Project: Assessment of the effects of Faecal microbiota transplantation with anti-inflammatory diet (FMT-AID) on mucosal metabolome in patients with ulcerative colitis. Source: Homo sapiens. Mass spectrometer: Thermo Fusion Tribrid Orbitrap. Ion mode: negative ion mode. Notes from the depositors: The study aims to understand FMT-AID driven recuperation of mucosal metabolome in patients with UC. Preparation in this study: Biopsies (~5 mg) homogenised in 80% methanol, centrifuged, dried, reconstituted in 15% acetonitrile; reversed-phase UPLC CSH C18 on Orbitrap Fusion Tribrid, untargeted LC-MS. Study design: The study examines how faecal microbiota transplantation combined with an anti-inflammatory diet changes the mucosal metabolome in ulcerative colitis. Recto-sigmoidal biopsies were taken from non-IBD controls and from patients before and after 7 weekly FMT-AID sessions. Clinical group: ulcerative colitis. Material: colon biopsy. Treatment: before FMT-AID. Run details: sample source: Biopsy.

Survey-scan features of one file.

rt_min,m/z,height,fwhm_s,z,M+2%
9.49,440.8883,9.1e3,11,-,-
9.52,785.4747,1.2e5,9,1,28
9.52,686.4212,8.8e4,9,1,-
9.52,700.4371,7.4e4,9,1,-
9.52,378.9186,4.9e4,18,-,-
9.52,538.2924,4.2e4,9,-,-
9.52,509.2997,4.0e4,7,-,-
9.52,432.2964,3.4e4,7,-,-
9.52,504.2019,3.2e4,9,-,-
9.52,672.4057,2.9e4,9,-,-
9.52,640.4007,2.9e4,9,-,-
9.52,311.1860,2.6e4,16,-,-
9.52,714.4529,2.6e4,9,-,-
9.52,446.9057,2.0e4,14,-,-
9.52,215.1654,1.9e4,9,-,-
9.52,486.2281,1.5e4,9,-,-
9.52,462.2602,1.0e4,7,-,-
9.52,183.1026,9.1e3,14,-,-
9.55,173.5380,5.5e4,12,-,-
9.55,315.1815,4.4e4,7,-,-
9.55,211.1340,2.8e4,14,-,-
9.55,331.1917,1.4e4,20,-,-
9.55,130.9468,1.2e4,16,-,-
9.55,452.9232,1.2e4,11,-,-
9.55,514.8931,1.1e4,11,-,-
9.55,160.9764,1.0e4,27,-,-
9.58,377.1582,9.7e4,5,-,-
9.58,221.1547,9.3e4,7,-,-
9.58,227.1290,8.2e4,14,-,-
9.58,329.1526,7.7e4,7,-,-
9.58,355.1763,4.6e4,7,-,-
9.58,429.1507,4.3e4,7,-,-
9.58,255.0795,3.7e4,7,-,-
9.58,209.1547,3.4e4,9,-,-
9.58,323.1865,1.3e4,9,-,-
9.58,299.9192,1.1e4,11,-,-
9.58,299.1865,1.1e4,11,-,-
9.58,217.1446,1.0e4,11,-,-
9.58,112.9876,9.3e3,18,-,-
9.61,397.2596,1.3e5,16,1,-
9.61,210.0772,5.1e4,7,-,-
9.61,337.1659,3.0e4,9,-,-
9.61,112.9990,1.4e4,46,-,-
9.61,238.9318,1.2e4,18,-,-
9.61,447.1438,1.1e4,9,-,-
9.61,130.9605,9.8e3,34,-,-
9.64,377.2335,1.1e5,11,1,-
9.64,233.1184,7.8e4,7,-,-
9.64,169.1233,6.3e4,7,-,-
9.64,369.1839,5.2e4,7,-,-
9.64,339.1816,3.9e4,7,-,-
9.64,91.0132,3.3e4,20,-,-
9.64,325.2020,2.7e4,11,-,-
9.64,338.2338,2.1e4,11,-,-
9.64,462.2992,2.1e4,18,-,-
9.64,469.2268,2.0e4,73,-,-
9.64,172.9579,1.5e4,41,-,-
9.64,269.2123,1.4e4,14,-,-
9.64,487.2377,1.4e4,12,-,-
9.64,294.9537,9.4e3,14,-,-
9.64,148.9389,9.3e3,16,-,-
9.67,383.2440,9.0e4,7,-,-
9.67,271.0726,6.0e4,27,-,-
9.67,636.3497,5.9e4,23,1,-
9.67,309.2073,5.7e4,9,-,-
9.67,307.1916,4.0e4,7,-,-
9.67,355.2491,3.7e4,16,-,-
9.67,411.2753,3.1e4,11,-,-
9.67,498.2894,2.8e4,53,1,-
9.67,415.2258,2.2e4,9,-,-
9.67,558.3336,1.8e4,21,-,-
9.67,321.1458,1.4e4,14,-,-
9.67,501.2817,1.1e4,7,-,-
9.67,102.9486,8.6e3,20,-,-
9.70,190.9284,9.7e4,101,-,-
9.70,447.2365,7.4e4,5,-,-
9.70,255.1603,6.4e4,9,-,-
9.70,146.9385,4.3e4,103,-,-
9.70,506.3253,4.2e4,27,1,-
9.70,426.2264,4.0e4,82,-,-
9.70,255.1214,3.8e4,7,-,-
9.70,226.9660,3.0e4,27,-,-
9.70,297.1346,1.9e4,7,-,-
9.70,392.2080,1.7e4,41,-,-
9.70,287.1865,1.7e4,16,-,-
9.70,331.2490,1.6e4,7,-,-
9.70,297.1710,1.5e4,16,-,-
9.70,465.2484,1.4e4,9,-,-
9.70,112.0515,9.4e3,21,-,-
9.73,227.1653,9.8e4,7,-,-
9.73,450.2991,8.7e4,21,1,-
9.73,343.1399,8.5e4,9,-,-
9.73,425.3023,7.6e4,11,-,-
9.73,413.2180,6.7e4,7,-,-
9.73,357.2648,4.7e4,9,-,-
9.73,491.2287,4.5e4,7,-,-
9.73,179.0713,4.1e4,14,-,-
9.73,399.2024,3.6e4,9,-,-
9.73,239.0675,3.0e4,9,-,-
9.73,259.1916,2.0e4,11,-,-
9.73,295.1555,1.7e4,18,-,-
9.73,130.9289,1.3e4,28,-,-
9.73,201.1132,1.1e4,14,-,-
9.76,381.2647,9.3e4,20,1,-
9.76,395.2207,5.4e4,18,-,-
9.76,741.4377,3.4e4,9,1,-
9.76,229.1810,2.7e4,7,-,-
9.76,435.2868,1.6e4,16,-,-
9.76,457.1909,1.5e4,12,-,-
9.79,387.1945,4.9e4,9,-,-
9.82,535.2661,9.8e4,7,-,-
9.82,421.1556,7.2e4,7,-,-
9.82,460.3280,6.7e4,7,-,-
9.82,271.2281,3.2e4,7,-,-
9.82,349.2020,3.2e4,18,-,-
9.82,283.2433,2.2e4,18,-,-
9.82,427.1583,2.0e4,12,-,-
9.82,237.1497,1.6e4,7,-,-
9.82,257.1396,1.1e4,20,-,-
9.82,102.9377,9.3e3,34,-,-
9.85,532.2892,1.3e5,7,1,-
9.85,267.1238,9.1e4,7,-,-
9.85,359.2229,8.6e4,16,1,-
9.88,522.1914,6.0e4,7,-,-
9.88,241.1446,4.7e4,12,-,-
9.88,426.2168,4.4e4,7,-,-
9.88,311.1857,4.0e4,5,-,-
9.88,469.3647,3.5e4,7,-,-
9.88,222.0772,3.2e4,7,-,-
9.88,501.3913,1.9e4,7,-,-
9.88,610.2677,1.4e4,20,-,-
9.88,480.1952,1.2e4,18,-,-
9.88,363.2099,1.0e4,16,-,-
9.91,257.1760,1.1e5,7,-,-
9.91,580.2351,3.7e4,21,1,-
9.91,480.2889,3.1e4,14,-,-
9.91,269.1760,2.8e4,11,-,-
9.91,303.2227,2.8e4,9,-,-
9.91,432.1611,2.3e4,21,-,-
9.91,193.0999,2.2e4,34,-,-
9.91,449.1634,1.8e4,20,-,-
9.94,433.1910,9.7e4,23,1,-
9.94,717.4378,7.7e4,11,1,-
9.94,451.1636,5.4e4,23,1,38
9.94,616.2848,4.0e4,21,1,-
9.94,374.3277,3.5e4,7,-,-
9.94,439.2078,3.4e4,20,-,-
9.94,607.4735,3.2e4,12,-,-
9.94,403.2102,3.1e4,9,-,-
9.94,343.2126,3.0e4,12,-,-
9.94,349.2384,2.9e4,21,-,-
9.94,488.3146,2.6e4,23,-,-
9.94,157.0869,1.7e4,123,-,-
9.94,961.6273,1.6e4,11,-,-
9.94,709.3989,1.6e4,11,-,-
9.94,399.2214,1.4e4,30,-,-
9.94,303.2463,1.3e4,12,-,-
9.94,145.0869,1.1e4,12,-,-
9.94,120.0770,9.3e3,9,-,-
9.94,300.2625,9.2e3,12,-,-
9.96,243.1966,5.5e4,9,-,-
9.96,334.0910,5.5e4,7,-,-
9.96,201.1496,5.0e4,11,-,-
9.96,490.1664,4.4e4,23,1,-
9.96,690.3961,3.5e4,14,1,-
9.96,91.0128,3.4e4,78,-,-
9.96,480.3302,3.3e4,14,-,-
9.96,316.2575,2.9e4,11,-,-
9.96,287.2230,2.5e4,34,-,-
9.96,300.2546,2.4e4,9,-,-
9.96,376.9853,2.3e4,7,-,-
9.96,238.0722,1.8e4,9,-,-
9.96,480.4242,1.5e4,14,-,-
9.96,417.2135,1.4e4,20,-,-
9.96,538.2679,1.2e4,11,-,-
9.96,507.3158,1.1e4,14,-,-
9.99,302.0803,2.5e4,7,-,-
9.99,501.1784,2.3e4,20,-,-
9.99,130.9278,1.5e4,71,-,-
9.99,342.1993,9.4e3,12,-,-
10.02,444.3332,9.1e4,7,-,-
10.02,255.2331,5.8e4,9,-,-
10.02,309.2072,5.4e4,12,-,-
10.02,339.1668,3.5e4,7,-,-
10.02,339.2096,2.8e4,18,-,-
10.02,144.1029,2.6e4,9,-,-
10.02,301.2388,2.0e4,7,-,-
10.02,172.9578,1.7e4,12,-,-
10.02,183.0299,1.4e4,308,-,-
10.02,283.1374,1.1e4,9,-,-
10.05,313.2385,1.2e5,12,1,-
10.05,380.2807,4.5e4,9,-,-
10.05,264.0879,3.9e4,7,-,-
10.05,435.2965,2.8e4,9,-,-
10.05,188.0928,2.5e4,7,-,-
10.05,666.3960,2.0e4,12,-,-
10.05,303.2004,1.7e4,23,-,-
10.05,303.1752,1.5e4,20,-,-
10.05,325.1957,1.3e4,25,-,-
10.05,215.1289,1.2e4,16,-,-
